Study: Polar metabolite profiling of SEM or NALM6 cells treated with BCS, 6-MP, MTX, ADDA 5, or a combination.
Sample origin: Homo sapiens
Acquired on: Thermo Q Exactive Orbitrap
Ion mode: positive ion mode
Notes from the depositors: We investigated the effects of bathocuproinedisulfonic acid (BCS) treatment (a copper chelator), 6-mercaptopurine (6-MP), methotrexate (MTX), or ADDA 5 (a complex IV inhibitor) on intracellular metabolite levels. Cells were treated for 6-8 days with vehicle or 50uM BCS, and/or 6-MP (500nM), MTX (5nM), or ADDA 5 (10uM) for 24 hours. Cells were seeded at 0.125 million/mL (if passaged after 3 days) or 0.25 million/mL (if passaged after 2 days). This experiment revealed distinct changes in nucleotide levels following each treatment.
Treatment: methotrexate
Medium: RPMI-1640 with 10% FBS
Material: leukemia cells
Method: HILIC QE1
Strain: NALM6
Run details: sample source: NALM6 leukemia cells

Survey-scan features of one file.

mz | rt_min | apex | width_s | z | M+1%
91.107 | 4.73 | 9.0e4 | 11 | - | -
273.071 | 4.76 | 1.0e6 | 24 | 1 | 10
215.066 | 4.76 | 6.4e5 | 11 | - | -
316.066 | 4.76 | 2.8e5 | 11 | - | -
227.066 | 4.76 | 2.3e5 | 27 | - | -
251.102 | 4.76 | 1.1e5 | 26 | - | -
257.113 | 4.76 | 1.1e5 | 32 | - | -
240.069 | 4.76 | 9.8e4 | 13 | - | -
200.055 | 4.76 | 8.1e4 | 10 | - | -
133.105 | 4.81 | 9.2e5 | 35 | - | -
138.115 | 4.81 | 4.8e5 | 33 | - | -
244.093 | 4.81 | 2.7e5 | 22 | - | -
87.100 | 4.81 | 2.3e5 | 19 | - | -
181.097 | 4.81 | 1.9e5 | 22 | - | -
233.113 | 4.81 | 1.8e5 | 18 | - | -
206.066 | 4.81 | 1.6e5 | 77 | - | -
327.118 | 4.81 | 1.4e5 | 73 | - | -
299.087 | 4.81 | 1.2e5 | 11 | - | -
196.108 | 4.81 | 1.2e5 | 45 | - | -
136.050 | 4.81 | 1.1e5 | 8 | - | -
189.065 | 4.81 | 1.1e5 | 11 | - | -
350.080 | 4.81 | 1.0e5 | 29 | - | -
420.956 | 4.81 | 1.0e5 | 8 | - | -
217.118 | 4.81 | 9.3e4 | 22 | - | -
398.119 | 4.81 | 8.4e4 | 8 | - | -
156.011 | 4.84 | 1.0e6 | 14 | - | -
445.108 | 4.84 | 9.6e5 | 16 | 1 | 24
262.092 | 4.84 | 9.6e5 | 34 | 1 | 15
207.076 | 4.84 | 8.4e5 | 13 | 1 | 12
245.065 | 4.84 | 5.7e5 | 24 | - | -
130.159 | 4.84 | 5.0e5 | 40 | - | -
209.038 | 4.84 | 4.6e5 | 16 | - | -
460.041 | 4.84 | 4.4e5 | 11 | - | -
202.016 | 4.84 | 4.0e5 | 10 | - | -
154.061 | 4.84 | 3.5e5 | 27 | - | -
272.087 | 4.84 | 3.1e5 | 29 | - | -
277.102 | 4.84 | 2.6e5 | 24 | - | -
361.123 | 4.84 | 2.5e5 | 30 | - | -
147.055 | 4.84 | 2.1e5 | 30 | - | -
403.118 | 4.84 | 1.9e5 | 19 | - | -
301.102 | 4.84 | 1.0e5 | 19 | - | -
299.123 | 4.87 | 2.8e5 | 26 | - | -
297.134 | 4.87 | 2.1e5 | 37 | - | -
219.056 | 4.87 | 1.8e5 | 92 | - | -
303.118 | 4.87 | 1.4e5 | 66 | - | -
314.134 | 4.87 | 1.4e5 | 45 | - | -
163.071 | 4.87 | 1.3e5 | 18 | - | -
317.133 | 4.87 | 1.2e5 | 22 | - | -
215.055 | 4.87 | 1.2e5 | 53 | - | -
381.170 | 4.87 | 1.2e5 | 35 | - | -
735.570 | 4.87 | 1.2e5 | 26 | - | -
445.176 | 4.87 | 1.2e5 | 62 | - | -
283.038 | 4.87 | 1.2e5 | 21 | - | -
812.612 | 4.87 | 1.1e5 | 48 | - | -
437.079 | 4.87 | 1.0e5 | 26 | - | -
164.091 | 4.87 | 9.9e4 | 13 | - | -
304.102 | 4.87 | 9.3e4 | 13 | - | -
296.097 | 4.87 | 8.4e4 | 32 | - | -
276.195 | 4.87 | 8.0e4 | 19 | - | -
263.076 | 4.89 | 9.6e5 | 21 | 1 | 12
227.102 | 4.89 | 2.7e5 | 21 | - | -
152.081 | 4.89 | 1.4e5 | 53 | - | -
260.123 | 4.89 | 1.3e5 | 37 | - | -
251.185 | 4.89 | 1.2e5 | 66 | - | -
354.227 | 4.89 | 1.2e5 | 35 | - | -
502.242 | 4.89 | 9.2e4 | 38 | - | -
331.113 | 4.92 | 3.6e5 | 66 | - | -
190.071 | 4.92 | 2.8e5 | 22 | - | -
124.039 | 4.92 | 1.8e5 | 46 | - | -
286.139 | 4.92 | 1.6e5 | 62 | - | -
228.097 | 4.92 | 1.5e5 | 18 | - | -
136.087 | 4.92 | 1.1e5 | 19 | - | -
389.118 | 4.92 | 8.9e4 | 19 | - | -
86.060 | 4.95 | 4.2e5 | 26 | - | -
124.123 | 4.95 | 3.6e5 | 18 | - | -
521.196 | 4.95 | 1.2e5 | 40 | - | -
150.074 | 4.95 | 1.0e5 | 16 | - | -
173.055 | 5.00 | 6.8e5 | 29 | - | -
217.082 | 5.00 | 3.7e5 | 56 | - | -
172.067 | 5.00 | 3.5e5 | 24 | - | -
200.103 | 5.00 | 1.6e5 | 56 | - | -
304.113 | 5.00 | 1.1e5 | 48 | - | -
203.092 | 5.00 | 1.1e5 | 10 | - | -
237.086 | 5.00 | 1.1e5 | 30 | - | -
522.251 | 5.00 | 1.1e5 | 26 | - | -
172.133 | 5.00 | 8.7e4 | 13 | - | -
759.570 | 5.00 | 8.4e4 | 14 | - | -
456.916 | 5.00 | 6.3e4 | 22 | - | -
133.031 | 5.03 | 6.2e5 | 16 | - | -
109.063 | 5.03 | 4.4e5 | 18 | - | -
155.068 | 5.03 | 4.3e5 | 14 | - | -
172.108 | 5.03 | 3.0e5 | 16 | - | -
104.053 | 5.03 | 2.8e5 | 16 | - | -
396.198 | 5.03 | 2.7e5 | 58 | - | -
130.061 | 5.03 | 2.5e5 | 32 | - | -
253.079 | 5.03 | 2.1e5 | 16 | - | -
131.081 | 5.03 | 2.0e5 | 38 | - | -
195.037 | 5.03 | 1.4e5 | 30 | - | -
137.045 | 5.03 | 1.4e5 | 11 | - | -
198.104 | 5.03 | 1.2e5 | 16 | - | -
330.336 | 5.03 | 9.7e4 | 38 | - | -
104.107 | 5.03 | 9.2e4 | 18 | - | -
421.334 | 5.03 | 8.0e4 | 42 | - | -
135.101 | 5.03 | 7.5e4 | 27 | - | -
199.107 | 5.05 | 1.0e6 | 22 | - | -
216.134 | 5.05 | 7.9e5 | 18 | - | -
158.068 | 5.05 | 3.2e5 | 19 | - | -
270.315 | 5.05 | 1.6e5 | 35 | - | -
166.053 | 5.05 | 1.5e5 | 22 | - | -
140.044 | 5.05 | 1.4e5 | 14 | - | -
152.070 | 5.05 | 1.2e5 | 40 | - | -
147.091 | 5.05 | 1.1e5 | 74 | - | -
356.167 | 5.05 | 1.1e5 | 69 | - | -
190.082 | 5.05 | 7.8e4 | 11 | - | -
124.093 | 5.08 | 8.9e5 | 10 | - | -
180.065 | 5.08 | 8.8e5 | 22 | - | -
76.039 | 5.08 | 4.3e5 | 10 | - | -
85.076 | 5.08 | 3.9e5 | 10 | - | -
101.034 | 5.08 | 2.7e5 | 10 | - | -
286.103 | 5.08 | 2.5e5 | 35 | - | -
284.069 | 5.08 | 2.5e5 | 26 | - | -
87.055 | 5.08 | 1.8e5 | 18 | - | -
782.566 | 5.08 | 1.3e5 | 26 | - | -
146.060 | 5.08 | 1.2e5 | 14 | - | -
142.097 | 5.08 | 1.1e5 | 32 | - | -
131.085 | 5.08 | 1.1e5 | 58 | - | -
139.058 | 5.08 | 1.0e5 | 26 | - | -
192.138 | 5.08 | 9.9e4 | 37 | - | -
91.724 | 5.08 | 9.8e4 | 26 | - | -
239.148 | 5.11 | 1.5e5 | 64 | - | -
548.227 | 5.11 | 1.0e5 | 67 | - | -
433.330 | 5.11 | 8.2e4 | 29 | - | -
221.092 | 5.11 | 7.2e4 | 19 | - | -
199.144 | 5.11 | 6.1e4 | 19 | - | -
216.075 | 5.13 | 1.6e5 | 16 | - | -
216.096 | 5.13 | 1.5e5 | 14 | - | -
428.384 | 5.13 | 1.4e5 | 69 | - | -
216.078 | 5.13 | 1.3e5 | 13 | - | -
246.097 | 5.13 | 1.2e5 | 101 | - | -
525.280 | 5.13 | 1.1e5 | 22 | - | -
156.077 | 5.13 | 8.8e4 | 10 | - | -
202.082 | 5.13 | 7.6e4 | 6 | - | -
124.067 | 5.13 | 6.5e4 | 11 | - | -
124.050 | 5.16 | 3.8e5 | 8 | - | -
242.082 | 5.16 | 1.3e5 | 19 | - | -
204.099 | 5.16 | 1.2e5 | 14 | - | -
289.055 | 5.16 | 1.0e5 | 21 | - | -
172.141 | 5.16 | 8.3e4 | 18 | - | -
374.362 | 5.16 | 6.5e4 | 22 | - | -
334.112 | 5.16 | 5.7e4 | 10 | - | -
319.065 | 5.19 | 5.1e5 | 32 | - | -
836.914 | 5.19 | 3.9e5 | 45 | 1 | 33
852.887 | 5.19 | 1.3e5 | 37 | - | -
718.572 | 5.19 | 1.2e5 | 29 | - | -
436.222 | 5.19 | 1.2e5 | 34 | - | -
201.050 | 5.19 | 9.8e4 | 11 | - | -
320.059 | 5.19 | 9.2e4 | 18 | - | -
234.076 | 5.19 | 8.2e4 | 34 | - | -
237.195 | 5.21 | 3.7e5 | 56 | - | -
440.942 | 5.21 | 2.5e5 | 71 | - | -
113.023 | 5.21 | 1.8e5 | 21 | - | -
375.103 | 5.21 | 1.6e5 | 29 | - | -
747.606 | 5.21 | 9.6e4 | 21 | - | -
233.113 | 5.21 | 9.3e4 | 39 | - | -
203.055 | 5.21 | 7.2e4 | 16 | - | -
113.034 | 5.21 | 5.7e4 | 10 | - | -
205.107 | 5.24 | 1.1e5 | 32 | - | -
365.025 | 5.24 | 9.4e4 | 38 | - | -
160.060 | 5.27 | 2.2e5 | 38 | - | -
157.133 | 5.27 | 9.9e4 | 59 | - | -
112.087 | 5.29 | 2.7e5 | 27 | - | -
136.087 | 5.29 | 1.3e5 | 24 | - | -
231.108 | 5.29 | 1.3e5 | 26 | - | -
168.113 | 5.29 | 8.8e4 | 13 | - | -
154.097 | 5.32 | 2.1e5 | 50 | - | -
341.047 | 5.32 | 1.3e5 | 40 | - | -
203.138 | 5.32 | 1.3e5 | 22 | - | -
124.063 | 5.32 | 1.2e5 | 35 | - | -
292.113 | 5.32 | 1.1e5 | 34 | - | -
142.061 | 5.32 | 8.9e4 | 32 | - | -
305.141 | 5.32 | 8.6e4 | 27 | - | -
348.064 | 5.32 | 8.2e4 | 13 | - | -
144.076 | 5.32 | 6.4e4 | 10 | - | -
103.058 | 5.35 | 4.1e5 | 24 | - | -
119.081 | 5.35 | 3.3e5 | 38 | - | -
138.076 | 5.35 | 1.3e5 | 34 | - | -
485.218 | 5.35 | 6.2e4 | 10 | - | -
124.125 | 5.37 | 2.9e5 | 13 | - | -
72.044 | 5.37 | 2.4e5 | 30 | - | -
158.117 | 5.37 | 1.6e5 | 34 | - | -
412.389 | 5.37 | 1.2e5 | 64 | - | -
214.082 | 5.37 | 8.9e4 | 18 | - | -
380.090 | 5.40 | 7.7e5 | 29 | 1 | 24
124.077 | 5.40 | 2.8e5 | 10 | - | -
286.248 | 5.40 | 7.7e4 | 16 | - | -
176.081 | 5.40 | 6.8e4 | 19 | - | -
720.587 | 5.40 | 6.7e4 | 10 | - | -
101.071 | 5.43 | 7.4e5 | 46 | - | -
143.081 | 5.43 | 6.6e5 | 51 | - | -
176.091 | 5.43 | 6.6e5 | 24 | - | -
